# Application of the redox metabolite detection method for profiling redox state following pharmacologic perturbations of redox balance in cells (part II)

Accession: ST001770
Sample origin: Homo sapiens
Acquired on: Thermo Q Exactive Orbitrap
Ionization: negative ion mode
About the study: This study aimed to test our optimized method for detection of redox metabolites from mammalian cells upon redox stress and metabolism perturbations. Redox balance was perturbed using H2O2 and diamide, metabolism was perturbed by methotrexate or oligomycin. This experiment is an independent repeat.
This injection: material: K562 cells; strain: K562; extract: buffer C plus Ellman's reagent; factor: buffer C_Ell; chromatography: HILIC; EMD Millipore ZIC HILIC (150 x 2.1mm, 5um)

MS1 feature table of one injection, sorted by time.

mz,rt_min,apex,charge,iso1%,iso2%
228.920,18.87,5.1e5,-,-,-
310.935,18.87,4.5e5,-,-,-
122.972,18.87,4.1e5,-,-,-
295.405,18.87,3.9e5,-,-,-
228.923,18.87,3.8e5,-,-,-
233.155,18.87,1.7e5,-,-,-
306.922,18.87,1.6e5,-,-,-
648.120,18.87,1.5e5,-,-,-
286.890,18.87,1.4e5,-,-,-
296.919,18.89,2.2e5,-,-,-
526.829,18.90,1.1e6,-,-,-
791.744,18.90,1.1e6,-,-,-
507.836,18.90,1.0e6,1,47,-
897.709,18.90,9.7e5,-,-,-
908.711,18.90,7.9e5,-,-,-
188.948,18.90,5.5e5,-,-,-
983.676,18.90,5.5e5,-,-,-
124.972,18.90,5.4e5,-,-,-
560.317,18.90,5.0e5,2,83,-
580.313,18.90,4.5e5,2,60,-
633.297,18.90,3.5e5,2,73,-
335.398,18.90,2.2e5,-,-,-
527.330,18.90,2.1e5,-,-,-
683.443,18.92,3.7e5,-,-,-
844.727,18.94,1.0e6,-,-,-
484.851,18.94,1.0e6,-,-,-
652.792,18.94,9.8e5,1,12,25
80.012,18.94,9.5e5,-,-,-
442.865,18.94,8.9e5,-,-,-
864.723,18.94,6.3e5,-,-,-
758.758,18.94,5.3e5,-,-,-
686.280,18.94,4.0e5,-,-,-
270.942,18.94,3.9e5,-,-,-
294.887,18.94,2.9e5,-,-,-
294.917,18.94,2.5e5,-,-,-
303.909,18.94,2.4e5,-,-,-
297.048,18.94,1.8e5,-,-,-
482.872,18.94,1.7e5,-,-,-
522.863,18.94,1.6e5,-,-,-
439.863,18.94,1.2e5,-,-,-
468.857,18.94,1.1e5,-,-,-
696.774,18.96,2.0e5,-,-,-
970.688,18.98,1.0e6,-,-,-
453.850,18.98,1.0e6,1,3,-
613.301,18.98,5.9e5,-,-,-
614.803,18.98,5.4e5,-,-,-
82.975,18.98,5.1e5,-,-,-
480.853,18.98,4.9e5,-,-,-
202.953,18.98,4.4e5,-,-,-
294.921,18.98,4.3e5,-,-,-
772.250,18.98,3.6e5,-,-,-
666.283,18.98,3.5e5,2,71,-
719.266,18.98,3.4e5,-,-,-
400.896,18.98,3.3e5,-,-,-
91.639,18.98,2.7e5,-,-,-
91.638,18.98,2.4e5,-,-,-
220.179,18.98,1.7e5,-,-,-
683.778,18.99,8.7e4,-,-,-
692.786,18.99,7.5e4,-,-,-
246.943,19.01,9.7e5,-,-,-
123.971,19.01,7.7e5,-,-,-
277.925,19.01,5.2e5,-,-,-
163.964,19.01,4.8e5,-,-,-
164.964,19.01,4.4e5,-,-,-
171.960,19.01,4.1e5,-,-,-
416.900,19.01,3.1e5,-,-,-
73.030,19.01,2.7e5,-,-,-
266.929,19.01,2.3e5,-,-,-
343.897,19.01,2.0e5,-,-,-
402.884,19.01,1.8e5,-,-,-
349.390,19.01,1.8e5,-,-,-
328.880,19.01,1.7e5,-,-,-
372.894,19.01,1.7e5,-,-,-
378.887,19.01,1.6e5,-,-,-
362.892,19.01,1.6e5,-,-,-
402.372,19.01,1.5e5,-,-,-
262.907,19.01,1.1e5,-,-,-
204.971,19.05,4.6e5,-,-,-
167.961,19.05,3.8e5,-,-,-
376.908,19.05,3.2e5,-,-,-
334.876,19.05,2.0e5,-,-,-
400.847,19.05,1.8e5,-,-,-
389.878,19.05,1.5e5,-,-,-
440.829,19.05,1.4e5,-,-,-
264.160,19.05,1.2e5,-,-,-
229.025,19.05,1.1e5,-,-,-
188.932,19.08,3.2e5,-,-,-
334.918,19.08,3.0e5,-,-,-
208.954,19.08,2.6e5,-,-,-
141.982,19.08,1.4e5,-,-,-
228.949,19.08,9.4e4,-,-,-
239.060,19.08,9.3e4,-,-,-
102.990,19.12,2.4e5,-,-,-
156.943,19.12,1.5e5,-,-,-
449.862,19.12,9.8e4,-,-,-
434.844,19.12,7.1e4,-,-,-
224.916,19.15,9.1e4,-,-,-
291.895,19.15,6.7e4,-,-,-
335.017,19.15,6.7e4,-,-,-
364.874,19.15,6.3e4,-,-,-
436.845,19.15,6.1e4,-,-,-
478.858,19.17,8.0e4,-,-,-
397.861,19.19,8.8e4,-,-,-
142.982,19.19,8.4e4,-,-,-
684.113,19.19,7.6e4,-,-,-
304.901,19.19,6.9e4,-,-,-
246.930,19.19,6.5e4,-,-,-
371.067,19.19,6.4e4,-,-,-
394.852,19.21,5.9e4,-,-,-
200.957,19.22,1.8e5,-,-,-
895.375,19.22,1.7e5,-,-,-
860.053,19.22,1.6e5,-,-,-
789.409,19.22,1.3e5,-,-,-
438.866,19.22,7.7e4,-,-,-
332.901,19.22,5.8e4,-,-,-
222.915,19.26,1.4e5,-,-,-
898.208,19.26,9.8e4,-,-,-
294.921,19.26,6.0e4,-,-,-
683.272,19.30,8.5e4,1,22,-
138.942,19.33,3.2e5,-,-,-
171.103,19.33,8.0e4,-,-,-
673.770,19.35,1.2e5,-,-,-
620.786,19.37,1.4e5,-,-,-
640.782,19.37,1.4e5,1,28,-
693.766,19.37,1.3e5,1,41,-
587.799,19.37,1.2e5,1,33,-
779.735,19.37,1.0e5,-,-,-
567.803,19.37,7.8e4,-,-,-
408.856,19.39,2.8e5,-,-,-
681.756,19.39,7.5e4,-,-,-
648.769,19.39,6.9e4,1,38,-
416.843,19.41,8.1e5,1,3,4
350.871,19.41,7.8e5,1,3,6
456.835,19.41,3.7e5,1,7,4
355.873,19.41,2.8e5,1,11,-
522.807,19.41,2.4e5,-,-,-
628.773,19.41,2.3e5,-,-,-
375.870,19.41,2.0e5,-,-,-
562.801,19.41,1.8e5,-,-,-
191.020,19.41,1.6e5,-,-,-
363.860,19.41,1.4e5,-,-,-
595.786,19.41,9.4e4,1,33,-
656.756,19.41,8.1e4,-,-,-
689.744,19.41,7.0e4,-,-,-
603.773,19.41,6.4e4,-,-,-
636.759,19.41,6.1e4,-,-,-
310.878,19.43,9.3e5,1,4,7
538.780,19.43,1.5e5,-,-,-
644.747,19.43,1.5e5,-,-,-
424.830,19.43,1.2e5,1,27,-
578.774,19.43,1.2e5,-,-,-
72.970,19.44,1.1e6,-,-,-
432.817,19.44,4.9e5,-,-,-
366.845,19.44,4.9e5,-,-,-
472.809,19.44,2.4e5,-,-,-
178.934,19.44,2.3e5,-,-,-
660.721,19.44,1.2e5,-,-,-
594.748,19.44,9.8e4,-,-,-
371.847,19.44,8.9e4,-,-,-
222.924,19.44,7.0e4,-,-,-
488.783,19.46,1.6e5,-,-,-
554.756,19.46,1.6e5,-,-,-
676.697,19.46,8.3e4,-,-,-
440.804,19.46,6.4e4,-,-,-
610.724,19.46,6.3e4,-,-,-
368.843,19.46,6.1e4,-,-,-
326.852,19.48,7.9e5,1,5,13
118.958,19.48,5.8e5,-,-,-
382.819,19.48,4.4e5,-,-,-
448.790,19.48,3.6e5,1,5,24
95.986,19.48,3.5e5,-,-,-
140.940,19.48,1.9e5,-,-,-
504.757,19.48,1.8e5,-,-,-
570.730,19.48,1.4e5,-,-,-
692.671,19.48,9.7e4,-,-,-
384.816,19.48,8.8e4,-,-,-
626.697,19.48,7.5e4,-,-,-
506.754,19.48,6.0e4,-,-,-
342.826,19.51,9.1e5,1,3,20
156.952,19.51,4.7e5,-,-,-
200.942,19.51,3.5e5,-,-,-
464.764,19.51,3.3e5,1,9,25
74.968,19.51,2.7e5,-,-,-
520.731,19.51,1.9e5,-,-,-
586.703,19.51,1.4e5,-,-,-
564.722,19.51,8.6e4,-,-,-
522.729,19.51,7.5e4,-,-,-
642.671,19.51,7.3e4,-,-,-
304.870,19.51,6.9e4,-,-,-
604.675,19.51,6.3e4,-,-,-
398.793,19.53,5.4e5,1,5,27
480.738,19.53,3.9e5,-,-,-
602.677,19.53,1.4e5,-,-,-
482.736,19.53,1.2e5,-,-,-
538.703,19.53,6.1e4,-,-,-
94.981,19.55,8.8e5,-,-,-
536.704,19.55,2.0e5,-,-,-
618.653,19.55,1.9e5,1,13,42
580.695,19.55,1.1e5,-,-,-
184.930,19.55,9.6e4,-,-,-
139.976,19.59,1.1e6,-,-,-
320.844,19.59,3.9e5,-,-,-
416.765,19.59,3.5e5,1,7,-
420.801,19.59,2.1e5,-,-,-
194.908,19.59,1.2e5,-,-,-
238.898,19.59,8.6e4,-,-,-
460.755,19.59,7.9e4,-,-,-
98.949,19.59,7.6e4,-,-,-
280.850,19.59,7.2e4,-,-,-
169.992,19.59,6.9e4,-,-,-
362.796,19.59,6.8e4,-,-,-
498.710,19.62,3.3e5,-,-,-
552.678,19.62,2.5e5,-,-,-
116.955,19.62,2.0e5,-,-,-
598.667,19.62,1.4e5,-,-,-
734.583,19.62,1.4e5,-,-,-
147.030,19.62,8.6e4,-,-,-
736.582,19.62,7.6e4,-,-,-
874.496,19.62,7.3e4,-,-,-
496.712,19.66,7.5e5,-,-,-
115.076,19.66,3.1e5,-,-,-
458.757,19.66,2.1e5,-,-,-
117.019,19.66,1.7e5,-,-,-
337.821,19.66,1.2e5,-,-,-
772.541,19.66,1.1e5,-,-,-
174.924,19.66,1.0e5,-,-,-
872.497,19.66,8.9e4,-,-,-
242.895,19.66,8.7e4,-,-,-
850.517,19.66,8.4e4,-,-,-
692.593,19.66,7.9e4,1,56,45
156.920,19.66,7.6e4,-,-,-
236.845,19.66,6.6e4,-,-,-
422.799,19.66,6.2e4,-,-,-
596.669,19.68,3.0e5,1,10,-
240.864,19.68,6.9e4,-,-,-
414.767,19.70,1.0e6,1,4,-
74.968,19.70,7.7e5,-,-,-
360.798,19.70,5.4e5,1,4,-
298.862,19.70,5.2e5,-,-,-
650.600,19.70,4.5e5,-,-,-
260.906,19.70,3.9e5,-,-,-
634.627,19.70,2.6e5,-,-,-
378.770,19.70,2.4e5,-,-,-
574.687,19.70,2.1e5,1,3,47
674.646,19.70,1.8e5,-,-,-
636.625,19.70,1.8e5,-,-,-
712.601,19.70,1.6e5,-,-,-
218.914,19.70,1.6e5,-,-,-
398.819,19.70,1.3e5,-,-,-
98.949,19.70,1.3e5,-,-,-
322.842,19.70,1.3e5,-,-,-
926.426,19.70,1.2e5,-,-,-
912.450,19.70,1.1e5,-,-,-
636.688,19.70,9.2e4,-,-,-
262.904,19.70,8.8e4,-,-,-
394.783,19.70,7.5e4,-,-,-
638.687,19.70,6.7e4,-,-,-
440.770,19.70,6.6e4,-,-,-
894.478,19.70,6.6e4,-,-,-
190.892,19.70,6.5e4,-,-,-
301.828,19.70,6.1e4,-,-,-
696.628,19.70,6.1e4,-,-,-
114.980,19.70,6.0e4,-,-,-
338.816,19.72,9.8e5,1,4,13
612.645,19.72,6.0e5,1,8,47
568.653,19.72,3.6e5,1,3,67
652.598,19.72,3.1e5,1,9,29
474.730,19.73,7.8e5,1,5,43
172.926,19.73,5.3e5,-,-,-
254.872,19.73,4.6e5,-,-,-
240.858,19.73,3.6e5,-,-,-
536.730,19.73,2.8e5,-,-,-
296.824,19.73,2.6e5,-,-,-
392.785,19.73,2.2e5,-,-,-
177.932,19.73,2.0e5,-,-,-
172.917,19.73,1.8e5,-,-,-
788.515,19.73,1.7e5,-,-,-
750.560,19.73,1.5e5,-,-,-
752.558,19.73,1.4e5,-,-,-
538.728,19.73,1.3e5,-,-,-
256.870,19.73,1.2e5,-,-,-
888.472,19.73,1.2e5,-,-,-
714.599,19.73,1.2e5,-,-,-
554.678,19.73,1.2e5,-,-,-
97.984,19.73,1.2e5,-,-,-
254.863,19.73,1.2e5,-,-,-
676.645,19.73,1.1e5,-,-,-
890.469,19.73,1.1e5,-,-,-
141.974,19.73,1.0e5,-,-,-
210.882,19.73,9.6e4,-,-,-
910.453,19.73,9.5e4,-,-,-
310.838,19.73,8.7e4,-,-,-
774.540,19.73,8.4e4,-,-,-
418.763,19.73,7.5e4,-,-,-
396.798,19.73,7.5e4,-,-,-
852.515,19.73,7.2e4,-,-,-
272.838,19.73,6.9e4,-,-,-
516.682,19.75,1.7e5,-,-,-
116.964,19.77,2.1e5,-,-,-
300.860,19.77,1.6e5,-,-,-
239.863,19.77,1.5e5,-,-,-
434.736,19.77,1.4e5,-,-,-
478.726,19.77,1.0e5,-,-,-
616.641,19.77,9.4e4,-,-,-
134.970,19.77,7.9e4,-,-,-
314.851,19.79,1.0e5,-,-,-
253.145,19.79,6.1e4,-,-,-
790.513,19.80,1.0e5,-,-,-
928.425,19.80,9.3e4,-,-,-
194.908,19.80,6.1e4,-,-,-
651.601,19.80,6.1e4,-,-,-
95.986,19.84,1.1e6,-,-,-
143.108,19.84,5.2e5,-,-,-
89.024,19.88,2.6e5,-,-,-
232.905,19.88,1.0e5,-,-,-
154.015,19.91,7.7e4,-,-,-
94.993,19.95,3.8e5,-,-,-
235.122,20.02,3.7e5,1,16,-
756.567,20.02,5.9e4,-,-,-
94.981,20.06,8.1e5,-,-,-
121.030,20.06,2.7e5,-,-,-
618.653,20.08,7.8e4,1,16,64
224.166,20.13,6.7e4,-,-,-
94.993,20.17,4.7e5,-,-,-
482.736,20.17,6.3e4,-,-,-
190.036,20.17,5.9e4,-,-,-
398.793,20.19,2.2e5,-,-,-
480.738,20.19,1.4e5,-,-,-
520.731,20.19,6.9e4,-,-,-
342.826,20.21,3.2e5,1,6,17
400.791,20.21,6.9e4,-,-,-
262.878,20.21,5.9e4,-,-,-
221.155,20.24,8.6e4,1,17,-
464.764,20.26,1.0e5,-,-,-
260.880,20.28,3.5e5,-,-,-
382.819,20.28,1.3e5,-,-,-
94.993,20.35,4.9e5,-,-,-
96.970,20.35,2.0e5,-,-,-
448.790,20.35,8.2e4,-,-,-
94.981,20.39,6.2e5,-,-,-
326.852,20.42,1.9e5,-,-,-
122.968,20.42,1.5e5,-,-,-
282.903,20.42,8.4e4,-,-,-
216.931,20.42,7.7e4,-,-,-
298.877,20.42,7.2e4,-,-,-
121.030,20.46,3.2e5,-,-,-
366.845,20.46,8.9e4,-,-,-
91.022,20.50,7.0e5,-,-,-
94.993,20.53,5.5e5,-,-,-
90.971,20.53,2.3e5,-,-,-
94.981,20.61,6.5e5,-,-,-
90.971,20.68,2.5e5,-,-,-
100.986,20.72,3.8e5,-,-,-
121.030,20.83,3.2e5,-,-,-
91.022,20.90,7.0e5,-,-,-
122.968,20.90,2.4e5,-,-,-
